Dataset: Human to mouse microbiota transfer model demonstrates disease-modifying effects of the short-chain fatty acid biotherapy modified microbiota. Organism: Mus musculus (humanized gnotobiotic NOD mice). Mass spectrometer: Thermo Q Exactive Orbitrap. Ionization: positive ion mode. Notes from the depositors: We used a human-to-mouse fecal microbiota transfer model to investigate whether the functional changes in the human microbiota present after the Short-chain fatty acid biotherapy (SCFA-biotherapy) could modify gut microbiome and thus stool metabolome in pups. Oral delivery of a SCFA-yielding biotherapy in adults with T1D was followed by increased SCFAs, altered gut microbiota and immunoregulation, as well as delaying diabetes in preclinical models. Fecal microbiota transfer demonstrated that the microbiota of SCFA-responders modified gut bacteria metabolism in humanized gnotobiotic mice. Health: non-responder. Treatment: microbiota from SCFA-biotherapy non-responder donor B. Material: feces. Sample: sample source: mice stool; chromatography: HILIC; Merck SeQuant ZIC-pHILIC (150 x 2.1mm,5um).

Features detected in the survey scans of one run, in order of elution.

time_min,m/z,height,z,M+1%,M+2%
16.59,366.1881,1.9e6,-,-,-
16.59,377.1562,1.8e6,-,-,-
16.59,205.1136,1.4e6,-,-,-
16.59,185.1110,1.1e6,-,-,-
16.61,298.1488,4.7e6,-,-,-
16.61,253.1190,1.1e6,-,-,-
16.62,276.1558,4.4e6,1,7,-
16.65,413.2292,1.3e6,1,33,-
16.67,329.1568,3.7e6,-,-,-
16.67,301.1167,2.2e6,-,-,-
16.67,515.7565,1.5e6,-,-,-
16.68,349.1247,1.8e6,1,15,-
16.68,350.1457,1.7e6,-,-,-
16.68,367.2067,1.1e6,-,-,-
16.70,304.1621,3.0e6,-,-,-
16.71,393.2143,3.4e6,1,26,-
16.71,94.9298,2.3e6,-,-,-
16.71,176.8759,2.2e6,-,-,-
16.73,160.9019,2.1e6,-,-,-
16.73,543.1337,1.4e6,-,-,-
16.73,208.1187,1.0e6,-,-,-
16.76,250.0516,4.9e6,-,-,-
16.76,230.6119,3.5e6,2,25,-
16.76,132.1022,1.7e6,-,-,-
16.78,344.1818,1.7e6,1,24,-
16.78,279.2072,1.1e6,-,-,-
16.79,403.2557,2.5e6,1,25,-
16.79,465.2326,1.6e6,-,-,-
16.81,522.2038,2.4e6,1,23,-
16.81,275.0767,1.1e6,-,-,-
16.82,310.1767,2.6e6,-,-,-
16.82,130.0866,1.0e6,-,-,-
16.84,257.0903,4.1e6,1,11,11
16.84,247.1048,1.6e6,-,-,-
16.87,277.1914,1.3e6,-,-,-
16.88,347.2294,4.0e6,1,19,-
16.90,385.1855,1.2e6,-,-,-
16.90,205.1192,1.1e6,-,-,-
16.90,285.0964,1.1e6,-,-,-
16.91,146.1656,3.0e6,-,-,-
